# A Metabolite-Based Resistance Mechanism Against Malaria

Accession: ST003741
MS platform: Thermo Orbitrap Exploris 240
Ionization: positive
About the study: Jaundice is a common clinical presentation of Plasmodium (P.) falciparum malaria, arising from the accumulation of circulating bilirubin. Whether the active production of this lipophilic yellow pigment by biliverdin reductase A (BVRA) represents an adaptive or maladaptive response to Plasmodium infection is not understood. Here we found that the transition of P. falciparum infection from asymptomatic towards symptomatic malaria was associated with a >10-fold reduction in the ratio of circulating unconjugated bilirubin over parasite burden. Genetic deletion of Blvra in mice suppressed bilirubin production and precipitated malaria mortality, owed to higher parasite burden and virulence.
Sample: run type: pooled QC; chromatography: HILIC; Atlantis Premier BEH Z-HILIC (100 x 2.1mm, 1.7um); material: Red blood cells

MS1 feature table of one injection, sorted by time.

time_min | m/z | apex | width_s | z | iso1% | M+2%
15.52 | 688.502 | 1.4e5 | 5 | - | - | -
15.52 | 896.111 | 1.1e5 | 6 | - | - | -
15.53 | 185.983 | 3.6e5 | 129 | - | - | -
15.53 | 844.886 | 3.2e5 | 7 | - | - | -
15.53 | 759.149 | 2.0e5 | 15 | - | - | -
15.53 | 887.583 | 1.7e5 | 18 | - | - | -
15.53 | 896.229 | 1.7e5 | 13 | - | - | -
15.55 | 802.313 | 2.6e5 | 19 | - | - | -
15.55 | 794.578 | 2.5e5 | 28 | - | - | -
15.55 | 850.114 | 1.7e5 | 6 | - | - | -
15.55 | 795.999 | 1.5e5 | 7 | - | - | -
15.56 | 846.719 | 2.9e5 | 17 | - | - | -
15.56 | 837.886 | 2.1e5 | 5 | - | - | -
15.56 | 805.477 | 2.0e5 | 20 | - | - | -
15.58 | 756.400 | 2.4e5 | 4 | - | - | -
15.58 | 840.053 | 1.8e5 | 7 | - | - | -
15.58 | 858.560 | 1.1e5 | 8 | - | - | -
15.59 | 796.474 | 4.0e5 | 10 | - | - | -
15.59 | 838.275 | 3.0e5 | 7 | - | - | -
15.59 | 805.529 | 2.9e5 | 6 | - | - | -
15.59 | 759.998 | 2.7e5 | 15 | - | - | -
15.59 | 893.588 | 2.6e5 | 6 | - | - | -
15.59 | 887.879 | 2.3e5 | 14 | - | - | -
15.59 | 793.367 | 2.3e5 | 9 | - | - | -
15.59 | 798.474 | 2.3e5 | 18 | - | - | -
15.59 | 794.998 | 2.1e5 | 13 | - | - | -
15.59 | 793.892 | 2.0e5 | 17 | - | - | -
15.59 | 839.225 | 1.1e5 | 6 | - | - | -
15.61 | 797.632 | 1.9e5 | 38 | - | - | -
15.61 | 813.004 | 1.2e5 | 12 | - | - | -
15.62 | 757.000 | 5.0e5 | 9 | - | - | -
15.62 | 759.602 | 3.9e5 | 7 | 2 | 64 | -
15.62 | 858.338 | 2.7e5 | 14 | - | - | -
15.62 | 758.251 | 1.7e5 | 7 | - | - | -
15.62 | 887.822 | 1.6e5 | 7 | - | - | -
15.62 | 845.662 | 1.4e5 | 9 | - | - | -
15.64 | 796.580 | 2.3e5 | 6 | - | - | -
15.64 | 894.466 | 2.0e5 | 25 | - | - | -
15.64 | 321.700 | 1.9e5 | 10 | - | - | -
15.64 | 794.526 | 1.7e5 | 9 | - | - | -
15.64 | 886.233 | 1.5e5 | 6 | - | - | -
15.64 | 849.162 | 1.5e5 | 14 | - | - | -
15.64 | 802.576 | 1.4e5 | 6 | - | - | -
15.64 | 850.056 | 1.2e5 | 7 | - | - | -
15.65 | 885.408 | 2.4e5 | 17 | - | - | -
15.65 | 794.683 | 2.3e5 | 28 | - | - | -
15.65 | 795.158 | 2.3e5 | 12 | - | - | -
15.65 | 796.526 | 2.2e5 | 9 | - | - | -
15.65 | 795.420 | 2.2e5 | 19 | - | - | -
15.65 | 847.163 | 2.1e5 | 10 | - | - | -
15.65 | 837.497 | 1.8e5 | 10 | - | - | -
15.65 | 802.419 | 1.8e5 | 8 | - | - | -
15.65 | 840.833 | 1.8e5 | 16 | - | - | -
15.65 | 837.552 | 1.8e5 | 10 | - | - | -
15.65 | 848.107 | 1.8e5 | 8 | - | - | -
15.65 | 794.104 | 1.7e5 | 27 | - | - | -
15.65 | 890.291 | 1.6e5 | 11 | - | - | -
15.65 | 792.261 | 1.6e5 | 6 | - | - | -
15.67 | 298.187 | 2.6e5 | 9 | - | - | -
15.67 | 797.737 | 2.3e5 | 9 | - | - | -
15.67 | 800.261 | 2.2e5 | 17 | - | - | -
15.67 | 756.350 | 1.4e5 | 6 | - | - | -
15.68 | 889.645 | 5.9e5 | 5 | - | - | -
15.68 | 756.500 | 2.9e5 | 18 | - | - | -
15.68 | 757.702 | 2.4e5 | 15 | - | - | -
15.68 | 760.197 | 2.3e5 | 11 | - | - | -
15.68 | 802.260 | 2.2e5 | 34 | - | - | -
15.70 | 846.831 | 5.1e5 | 5 | - | - | -
15.70 | 799.944 | 3.8e5 | 39 | - | - | -
15.70 | 805.425 | 3.2e5 | 5 | - | - | -
15.70 | 759.652 | 3.1e5 | 9 | 2 | 57 | -
15.70 | 847.108 | 2.7e5 | 21 | - | - | -
15.70 | 796.685 | 2.1e5 | 17 | - | - | -
15.70 | 760.300 | 1.6e5 | 17 | - | - | -
15.72 | 839.499 | 4.2e5 | 14 | - | - | -
15.72 | 838.608 | 2.7e5 | 8 | - | - | -
15.72 | 799.787 | 2.6e5 | 28 | - | - | -
15.72 | 894.290 | 2.3e5 | 16 | - | - | -
15.72 | 779.336 | 2.1e5 | 11 | - | - | -
15.72 | 885.632 | 2.1e5 | 13 | - | - | -
15.72 | 889.058 | 1.8e5 | 8 | - | - | -
15.72 | 756.601 | 1.8e5 | 11 | - | - | -
15.72 | 487.213 | 1.3e5 | 4 | - | - | -
15.73 | 794.788 | 4.9e5 | 16 | - | - | -
15.73 | 798.315 | 3.5e5 | 15 | - | - | -
15.73 | 755.099 | 2.2e5 | 10 | - | - | -
15.73 | 845.886 | 2.1e5 | 7 | - | - | -
15.73 | 839.888 | 2.0e5 | 7 | - | - | -
15.73 | 758.201 | 1.5e5 | 5 | - | - | -
15.73 | 798.789 | 1.1e5 | 4 | - | - | -
15.75 | 805.582 | 3.7e5 | 18 | - | - | -
15.75 | 837.273 | 3.3e5 | 6 | - | - | -
15.75 | 847.052 | 3.3e5 | 4 | - | - | -
15.75 | 795.261 | 3.2e5 | 5 | - | - | -
15.75 | 837.386 | 3.1e5 | 17 | - | - | -
15.75 | 885.575 | 3.1e5 | 7 | - | - | -
15.75 | 838.444 | 3.0e5 | 10 | - | - | -
15.75 | 892.881 | 3.0e5 | 5 | - | - | -
15.75 | 892.528 | 2.1e5 | 11 | - | - | -
15.75 | 794.367 | 1.7e5 | 6 | - | - | -
15.76 | 844.275 | 4.3e5 | 6 | 2 | 98 | -
15.76 | 844.718 | 3.4e5 | 5 | - | - | -
15.76 | 798.370 | 3.2e5 | 6 | - | - | -
15.76 | 723.144 | 3.1e5 | 18 | - | - | -
15.76 | 896.586 | 3.0e5 | 8 | - | - | -
15.76 | 758.001 | 2.2e5 | 23 | - | - | -
15.76 | 889.351 | 2.0e5 | 5 | - | - | -
15.76 | 813.110 | 2.0e5 | 5 | - | - | -
15.76 | 759.751 | 1.3e5 | 6 | - | - | -
15.78 | 841.834 | 5.6e5 | 21 | - | - | -
15.78 | 887.940 | 4.5e5 | 4 | 1 | 59 | -
15.78 | 798.211 | 4.2e5 | 29 | - | - | -
15.78 | 850.337 | 3.9e5 | 16 | - | - | -
15.78 | 839.387 | 3.2e5 | 12 | - | - | -
15.78 | 839.609 | 3.0e5 | 34 | - | - | -
15.78 | 858.281 | 2.7e5 | 16 | - | - | -
15.78 | 858.226 | 2.1e5 | 14 | - | - | -
15.79 | 844.662 | 6.1e5 | 8 | - | - | -
15.79 | 843.332 | 5.2e5 | 9 | 2 | 139 | -
15.79 | 893.176 | 5.0e5 | 12 | 1 | 59 | -
15.79 | 891.882 | 5.0e5 | 12 | - | - | -
15.79 | 857.468 | 4.4e5 | 7 | - | - | -
15.79 | 840.779 | 4.0e5 | 7 | - | - | -
15.79 | 796.001 | 3.6e5 | 16 | - | - | -
15.79 | 885.465 | 3.3e5 | 25 | 1 | 77 | -
15.79 | 886.409 | 3.2e5 | 10 | - | - | -
15.79 | 798.632 | 3.0e5 | 19 | - | - | -
15.79 | 756.450 | 2.9e5 | 17 | 2 | 95 | -
15.79 | 93.488 | 2.7e5 | 71 | - | - | -
15.79 | 805.688 | 2.7e5 | 17 | - | - | -
15.79 | 837.219 | 2.6e5 | 6 | - | - | -
15.79 | 758.451 | 2.5e5 | 13 | - | - | -
15.79 | 93.464 | 2.3e5 | 67 | - | - | -
15.79 | 896.877 | 2.2e5 | 16 | - | - | -
15.79 | 503.318 | 2.2e5 | 7 | - | - | -
15.79 | 885.351 | 2.0e5 | 21 | - | - | -
15.79 | 839.834 | 2.0e5 | 13 | - | - | -
15.79 | 802.208 | 1.9e5 | 34 | - | - | -
15.79 | 755.199 | 1.8e5 | 8 | - | - | -
15.79 | 88.580 | 1.8e5 | 66 | - | - | -
15.81 | 796.263 | 6.1e5 | 52 | - | - | -
15.81 | 889.881 | 5.8e5 | 20 | - | - | -
15.81 | 888.409 | 5.3e5 | 4 | - | - | -
15.81 | 839.165 | 4.8e5 | 6 | 2 | 86 | -
15.81 | 888.056 | 3.6e5 | 27 | - | - | -
15.81 | 723.336 | 3.6e5 | 43 | - | - | -
15.81 | 93.476 | 3.5e5 | 67 | - | - | -
15.81 | 666.070 | 3.4e5 | 13 | - | - | -
15.81 | 795.473 | 3.2e5 | 78 | - | - | -
15.81 | 886.525 | 3.2e5 | 15 | - | - | -
15.81 | 885.742 | 3.1e5 | 7 | - | - | -
15.81 | 890.116 | 3.1e5 | 23 | - | - | -
15.81 | 802.365 | 2.7e5 | 19 | - | - | -
15.81 | 836.609 | 2.7e5 | 5 | - | - | -
15.81 | 838.386 | 2.7e5 | 17 | 3 | 182 | -
15.81 | 837.774 | 2.5e5 | 19 | 3 | 201 | -
15.81 | 858.506 | 2.0e5 | 7 | - | - | -
15.81 | 839.555 | 2.0e5 | 18 | - | - | -
15.81 | 794.997 | 1.8e5 | 16 | - | - | -
15.81 | 98.955 | 1.6e5 | 11 | - | - | -
15.82 | 893.056 | 5.8e5 | 12 | - | - | -
15.82 | 839.721 | 5.0e5 | 8 | - | - | -
15.82 | 889.057 | 4.4e5 | 12 | - | - | -
15.82 | 894.112 | 4.2e5 | 10 | - | - | -
15.82 | 839.444 | 3.4e5 | 34 | 2 | 69 | -
15.82 | 894.231 | 3.3e5 | 27 | - | - | -
15.82 | 797.737 | 3.3e5 | 5 | - | - | -
15.82 | 779.518 | 3.3e5 | 24 | - | - | -
15.82 | 888.880 | 3.2e5 | 21 | - | - | -
15.82 | 799.892 | 3.1e5 | 32 | - | - | -
15.82 | 885.521 | 3.1e5 | 17 | - | - | -
15.82 | 888.821 | 2.9e5 | 10 | - | - | -
15.82 | 843.165 | 2.5e5 | 22 | - | - | -
15.82 | 307.083 | 2.3e5 | 7 | - | - | -
15.82 | 793.103 | 2.1e5 | 13 | - | - | -
15.82 | 793.367 | 1.9e5 | 11 | - | - | -
15.82 | 68.241 | 1.7e5 | 7 | - | - | -
15.82 | 759.100 | 1.6e5 | 18 | - | - | -
15.84 | 838.887 | 5.9e5 | 17 | - | - | -
15.84 | 893.294 | 5.9e5 | 12 | - | - | -
15.84 | 888.113 | 5.6e5 | 8 | - | - | -
15.84 | 889.940 | 5.5e5 | 11 | - | - | -
15.84 | 850.392 | 5.0e5 | 8 | - | - | -
15.84 | 838.998 | 4.9e5 | 31 | - | - | -
15.84 | 893.412 | 4.9e5 | 19 | - | - | -
15.84 | 889.587 | 4.7e5 | 9 | - | - | -
15.84 | 846.997 | 4.7e5 | 19 | - | - | -
15.84 | 887.290 | 4.3e5 | 10 | - | - | -
15.84 | 893.877 | 4.2e5 | 7 | - | - | -
15.84 | 888.292 | 4.1e5 | 17 | - | - | -
15.84 | 888.350 | 4.1e5 | 13 | - | - | -
15.84 | 723.383 | 3.9e5 | 41 | - | - | -
15.84 | 892.351 | 3.4e5 | 16 | - | - | -
15.84 | 886.349 | 3.0e5 | 11 | - | - | -
15.84 | 896.935 | 2.7e5 | 7 | - | - | -
15.84 | 758.550 | 2.6e5 | 6 | - | - | -
15.84 | 843.000 | 2.6e5 | 17 | - | - | -
15.84 | 93.495 | 2.4e5 | 64 | - | - | -
15.84 | 887.703 | 2.2e5 | 12 | - | - | -
15.84 | 98.988 | 2.1e5 | 17 | - | - | -
